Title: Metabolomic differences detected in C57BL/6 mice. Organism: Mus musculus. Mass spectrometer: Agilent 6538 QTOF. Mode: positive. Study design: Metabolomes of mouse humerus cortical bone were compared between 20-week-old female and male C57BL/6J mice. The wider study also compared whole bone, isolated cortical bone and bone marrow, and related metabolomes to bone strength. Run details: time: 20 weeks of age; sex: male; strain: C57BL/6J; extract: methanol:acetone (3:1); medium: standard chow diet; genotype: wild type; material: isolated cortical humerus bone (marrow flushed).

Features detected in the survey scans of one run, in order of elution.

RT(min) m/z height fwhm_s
7.56 342.064 3.5e3 30
7.56 237.006 2.4e3 31
7.56 148.974 2.1e3 27
7.56 250.091 2.0e3 14
7.56 614.293 1.7e3 20
7.56 160.079 1.6e3 14
7.56 105.107 1.4e3 10
7.59 191.072 6.7e3 68
7.59 271.072 4.1e3 60
7.59 380.110 2.4e3 16
7.59 140.066 2.2e3 11
7.59 206.055 2.2e3 30
7.59 214.136 1.7e3 56
7.61 248.049 2.6e3 57
7.63 123.962 5.3e3 14
7.63 204.884 3.9e3 117
7.63 325.074 1.7e3 15
7.63 787.255 1.7e3 12
7.63 789.257 1.7e3 12
7.65 143.995 4.4e3 61
7.65 140.915 2.8e3 65
7.65 164.992 1.5e3 33
7.68 108.957 3.5e3 12
7.68 116.970 1.6e3 25
7.68 336.115 1.5e3 11
7.70 214.915 8.2e3 113
7.70 1049.484 6.4e3 12
7.70 217.097 4.0e3 33
7.70 162.916 3.6e3 95
7.70 231.905 2.4e3 41
7.70 1027.503 1.9e3 16
7.70 379.222 1.7e3 11
7.72 536.238 8.8e3 12
7.72 175.118 8.0e3 23
7.72 692.378 4.7e3 7
7.72 728.312 3.0e3 22
7.72 106.062 1.6e3 71
7.72 787.245 1.4e3 10
7.75 469.252 5.5e3 7
7.75 544.224 1.5e3 10
7.77 776.306 2.2e3 12
7.77 237.001 2.1e3 14
7.77 141.134 1.9e3 50
7.77 172.856 1.7e3 19
7.79 211.138 3.0e3 15
7.79 221.874 1.5e3 78
7.81 391.174 3.8e3 12
7.81 213.099 2.5e3 19
7.81 239.002 2.4e3 18
7.81 434.185 1.7e3 5
7.84 115.975 6.1e3 142
7.84 141.953 5.6e3 200
7.84 148.974 1.9e3 25
7.86 254.006 1.6e3 18
7.88 730.303 2.5e3 7
7.88 197.891 2.5e3 22
7.88 260.022 1.5e3 23
7.88 453.164 1.4e3 16
7.88 241.877 1.4e3 19
7.90 152.115 3.9e3 110
7.90 483.927 2.8e3 7
7.90 237.006 2.1e3 16
7.90 134.891 2.0e3 30
7.90 104.954 1.7e3 63
7.90 892.282 1.5e3 18
7.93 120.968 5.2e3 11
7.93 714.394 2.6e3 8
7.93 167.152 2.5e3 42
7.93 711.915 1.4e3 5
7.95 152.901 3.5e3 124
7.95 238.997 2.9e3 30
7.95 231.900 2.8e3 29
7.95 178.884 2.1e3 59
7.95 159.965 1.9e3 87
7.95 830.274 1.7e3 19
7.95 320.096 1.4e3 19
7.97 186.105 2.6e3 40
7.97 161.101 2.1e3 48
7.99 107.947 6.2e3 143
7.99 113.105 2.2e3 15
7.99 116.947 1.9e3 11
7.99 237.001 1.6e3 27
8.02 188.914 9.5e3 113
8.02 295.188 1.7e3 23
8.02 288.918 1.6e3 34
8.02 193.923 1.4e3 10
8.04 150.123 5.2e3 45
8.04 246.857 2.3e3 91
8.04 305.148 2.1e3 23
8.06 120.964 5.7e3 45
8.06 214.115 2.9e3 7
8.06 226.152 2.5e3 78
8.06 263.104 2.2e3 22
8.06 213.104 2.0e3 16
8.06 158.946 1.5e3 19
8.09 498.596 3.0e3 8
8.11 142.974 3.3e3 68
8.11 133.072 2.3e3 18
8.11 305.154 2.1e3 38
8.11 646.317 2.1e3 10
